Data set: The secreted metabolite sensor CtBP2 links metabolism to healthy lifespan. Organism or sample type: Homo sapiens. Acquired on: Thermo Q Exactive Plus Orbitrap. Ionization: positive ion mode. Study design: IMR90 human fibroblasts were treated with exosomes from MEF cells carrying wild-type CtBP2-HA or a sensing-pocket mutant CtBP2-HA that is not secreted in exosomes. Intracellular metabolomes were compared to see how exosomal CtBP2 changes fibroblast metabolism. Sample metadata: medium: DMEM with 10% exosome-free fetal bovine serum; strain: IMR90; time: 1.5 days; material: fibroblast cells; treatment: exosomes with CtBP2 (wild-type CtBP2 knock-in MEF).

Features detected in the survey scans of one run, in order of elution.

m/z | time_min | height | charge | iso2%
108.065 | 18.27 | 3.5e4 | - | -
163.060 | 18.27 | 2.9e4 | 1 | 28
327.037 | 18.27 | 5.0e4 | 1 | -
90.055 | 18.27 | 4.7e4 | 1 | -
280.995 | 18.27 | 4.4e4 | - | -
293.071 | 18.27 | 3.4e4 | 1 | -
417.069 | 18.27 | 1.8e4 | - | -
329.017 | 18.27 | 1.6e4 | - | -
145.049 | 18.27 | 1.6e4 | - | -
235.993 | 18.27 | 1.3e4 | - | -
177.024 | 18.27 | 1.2e4 | - | -
323.026 | 18.27 | 1.2e4 | - | -
221.050 | 18.27 | 1.2e4 | - | -
129.054 | 18.28 | 5.6e4 | - | -
392.124 | 18.28 | 3.7e4 | - | -
301.085 | 18.28 | 3.0e4 | - | -
210.046 | 18.28 | 2.7e4 | 2 | -
194.081 | 18.28 | 2.0e4 | 1 | -
201.052 | 18.28 | 1.9e4 | 2 | -
278.008 | 18.28 | 1.3e4 | - | -
147.039 | 18.28 | 1.3e4 | - | -
297.076 | 18.28 | 1.2e4 | - | -
232.994 | 18.28 | 1.2e4 | - | -
155.028 | 18.29 | 7.0e4 | 2 | -
295.060 | 18.29 | 2.6e4 | - | -
123.065 | 18.29 | 2.2e4 | - | -
109.049 | 18.29 | 1.7e4 | - | -
243.134 | 18.29 | 1.2e4 | - | -
114.055 | 18.29 | 1.2e4 | - | -
309.049 | 18.30 | 4.7e4 | - | -
154.047 | 18.30 | 2.6e4 | - | -
205.028 | 18.30 | 1.2e4 | - | -
208.974 | 18.31 | 6.8e4 | 1 | -
190.963 | 18.31 | 3.5e4 | - | -
203.052 | 18.31 | 2.8e4 | 1 | -
220.118 | 18.31 | 1.8e4 | - | -
164.022 | 18.31 | 1.6e4 | - | -
206.995 | 18.31 | 1.2e4 | - | -
324.013 | 18.32 | 3.5e4 | - | -
251.992 | 18.32 | 1.6e4 | - | -
237.028 | 18.32 | 1.4e4 | - | -
198.097 | 18.32 | 1.3e4 | - | -
667.086 | 18.33 | 4.1e4 | 1 | -
223.039 | 18.33 | 1.4e4 | - | -
147.076 | 18.33 | 1.6e4 | - | -
169.086 | 18.33 | 1.2e4 | - | -
204.123 | 18.34 | 7.4e4 | - | -
205.082 | 18.35 | 2.7e4 | 1 | -
265.023 | 18.35 | 1.6e4 | - | -
644.010 | 18.37 | 1.4e4 | - | -
141.091 | 18.38 | 1.4e4 | - | -
192.069 | 18.39 | 3.9e4 | 1 | 7
215.128 | 18.39 | 2.0e4 | - | -
175.071 | 18.39 | 1.9e4 | 1 | -
189.087 | 18.40 | 2.8e4 | 1 | -
319.113 | 18.40 | 1.4e4 | 1 | -
165.076 | 18.42 | 7.4e4 | - | -
129.054 | 18.43 | 2.3e4 | - | -
214.092 | 18.44 | 3.2e4 | - | -
179.055 | 18.45 | 9.0e4 | - | -
162.076 | 18.45 | 5.2e4 | - | -
190.107 | 18.45 | 3.4e4 | - | -
141.091 | 18.45 | 1.6e4 | - | -
115.039 | 18.46 | 2.2e4 | - | -
85.028 | 18.46 | 2.0e4 | - | -
132.958 | 18.46 | 1.6e4 | - | -
131.034 | 18.47 | 6.5e4 | - | -
149.044 | 18.48 | 1.8e4 | - | -
164.055 | 18.48 | 1.2e4 | - | -
118.086 | 18.49 | 1.3e5 | - | -
272.222 | 18.49 | 1.6e4 | 1 | -
141.091 | 18.51 | 1.3e4 | - | -
190.071 | 18.52 | 6.6e4 | - | -
168.979 | 18.53 | 6.4e4 | 1 | 25
283.011 | 18.53 | 1.6e4 | - | -
184.995 | 18.53 | 1.3e4 | - | -
129.054 | 18.54 | 2.2e4 | - | -
365.165 | 18.54 | 1.3e4 | - | -
119.034 | 18.55 | 3.3e4 | - | -
423.158 | 18.56 | 1.3e4 | 1 | -
137.044 | 18.57 | 2.3e4 | - | -
257.053 | 18.58 | 1.5e4 | - | -
208.081 | 18.58 | 1.3e4 | 1 | -
254.102 | 18.59 | 2.7e4 | 1 | -
130.050 | 18.59 | 2.5e4 | - | -
339.133 | 18.59 | 1.7e4 | 1 | -
241.079 | 18.59 | 1.3e4 | - | -
182.995 | 18.60 | 1.5e4 | - | -
129.054 | 18.60 | 1.5e4 | - | -
157.086 | 18.60 | 1.4e4 | - | -
170.042 | 18.61 | 1.5e4 | - | -
194.032 | 18.61 | 1.4e4 | - | -
192.086 | 18.62 | 7.5e4 | - | -
106.050 | 18.62 | 4.4e4 | - | -
118.086 | 18.63 | 1.3e5 | - | -
208.064 | 18.64 | 5.9e4 | 1 | 5
259.092 | 18.65 | 1.4e4 | - | -
238.107 | 18.65 | 4.3e4 | 1 | -
220.081 | 18.66 | 5.3e4 | 1 | -
129.054 | 18.66 | 1.5e4 | - | -
